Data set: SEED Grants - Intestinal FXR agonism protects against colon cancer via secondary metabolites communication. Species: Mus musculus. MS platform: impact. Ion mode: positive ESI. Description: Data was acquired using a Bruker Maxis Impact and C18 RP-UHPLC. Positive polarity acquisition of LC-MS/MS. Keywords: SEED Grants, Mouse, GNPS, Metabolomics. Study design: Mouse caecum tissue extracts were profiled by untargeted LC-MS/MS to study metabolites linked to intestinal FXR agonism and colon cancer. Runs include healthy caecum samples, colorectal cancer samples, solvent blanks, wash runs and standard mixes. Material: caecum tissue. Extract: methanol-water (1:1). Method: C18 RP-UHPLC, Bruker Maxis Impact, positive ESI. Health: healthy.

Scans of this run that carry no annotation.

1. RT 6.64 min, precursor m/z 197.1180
116.0599 1
129.0695 3
152.0626 3
153.0679 6
154.0759 10
155.0836 55
156.0877 7
165.0696 1
166.0762 12
167.0820 4
168.0917 3
180.0806 2
181.0863 23
182.0943 47
183.0970 6
194.0967 2
195.1034 9
197.1180 100

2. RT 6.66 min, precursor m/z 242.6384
128.0490 3
131.0491 4
131.0713 3
146.0605 10
154.0772 2
155.0825 3
156.0427 2
158.0588 2
166.0757 4
169.0879 4
170.0952 2
177.0774 3
181.0884 6
182.0949 19
183.1023 100
184.1061 15
196.1091 6
197.1183 60
198.1227 13

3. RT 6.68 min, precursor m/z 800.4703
83.0921 2
151.1120 2
195.1024 5
197.1171 11
209.1208 4
211.0965 5
219.0986 2
225.1142 4
277.2158 4
295.2268 2
317.2081 59
318.2150 10
368.1843 2
369.2225 3
379.2130 2
391.2184 3
401.2967 3
418.1304 2
472.2360 3
491.3452 2
493.3202 6
504.3278 3
505.2445 10
505.3286 7
506.2519 100
506.3156 5
507.2553 35
507.3223 3
508.2588 8
508.3454 2
509.3183 4
509.3593 3
514.2396 4
554.3079 2
721.2545 2
797.4811 2

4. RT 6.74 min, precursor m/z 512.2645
183.0798 3
184.0863 29
185.0897 4
197.1175 3
224.1063 6
225.1126 100
226.1163 15

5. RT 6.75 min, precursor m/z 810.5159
183.1015 4
197.1174 13
211.1332 11
221.1192 3
225.1152 6
227.1264 3
293.2038 3
405.2639 35
406.2683 11
487.3417 30
488.3449 13
496.2704 8
497.2699 3
498.2529 5
505.3530 49
506.3561 16
510.2813 6
520.2687 7
523.3623 4
524.3635 3
590.3450 7
591.3483 6
620.3906 4
692.4168 21
693.4185 7
694.4288 4
748.4445 5
749.4496 4
774.4929 55
775.4985 26
776.4930 8
791.4909 5
792.5048 79
793.5100 38
794.5134 10
810.5148 100

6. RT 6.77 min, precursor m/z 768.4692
182.0964 9
183.1020 100
184.1055 13
349.2354 6
377.2318 4
441.2235 12
442.2266 5
477.3217 5
495.3284 2
666.3668 2

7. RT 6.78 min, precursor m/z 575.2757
301.1342 9
302.1390 100
303.1426 21
304.1525 11
447.1908 10
575.2739 37

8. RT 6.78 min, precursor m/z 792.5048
163.1117 10
183.1041 16
194.0980 8
197.1171 20
211.1361 32
277.2197 16
292.2676 6
317.2068 19
350.1793 7
369.1439 7
405.2646 24
421.1795 6
442.2147 6
453.2436 6
454.2220 11
463.2007 7
483.2229 9
487.2891 6
489.3351 6
496.2833 11
497.2156 7
497.2926 7
498.2924 14
499.3022 9
499.3406 12
500.3362 7
501.2805 7
501.3519 11
502.3219 13
502.3578 8
507.3354 15
666.3591 6
669.5558 6
692.4248 12
790.4353 18
792.5063 100

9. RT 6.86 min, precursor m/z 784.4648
155.1071 5
173.1163 4
183.1037 11
197.1202 13
207.1035 42
208.1043 7
209.1193 16
210.1215 6
224.1053 6
225.1133 80
226.1162 19
290.1898 4
319.2236 5
379.2130 9
397.2193 15
470.2520 5
493.3165 18
494.3296 6
497.2527 5
498.2522 100
499.2527 23
500.2493 8
511.3262 14
512.3334 9
562.3149 4
596.3187 6
597.3387 5
598.3360 24
599.3418 15
600.3488 4
668.3453 7
670.3541 8
671.3521 10
781.4490 5
782.4307 8
784.4654 11

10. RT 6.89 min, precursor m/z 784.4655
183.1025 12
197.1172 30
206.0941 7
207.1000 38
208.1069 7
209.1165 11
210.1171 6
224.1057 10
225.1125 100
226.1164 16
290.1862 7
317.2096 7
324.1938 6
367.2147 6
397.2236 29
398.2307 6
470.2541 10
491.3343 5
493.3161 35
494.3151 12
497.2434 5
498.2486 90
499.2535 18
511.3234 20
562.3204 10
564.3317 6
565.3320 5
580.3283 10
598.3445 7
599.3417 10
610.3434 18
611.3412 5
670.3629 12
671.3609 5
782.4404 9
784.4574 9

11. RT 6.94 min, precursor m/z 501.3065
196.1115 5
197.1181 59
198.1213 9
210.1269 5
211.1333 100
212.1369 16
501.3062 27

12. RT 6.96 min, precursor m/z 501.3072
196.1118 7
197.1177 75
198.1214 10
210.1276 7
211.1335 100
212.1372 15
501.3074 20
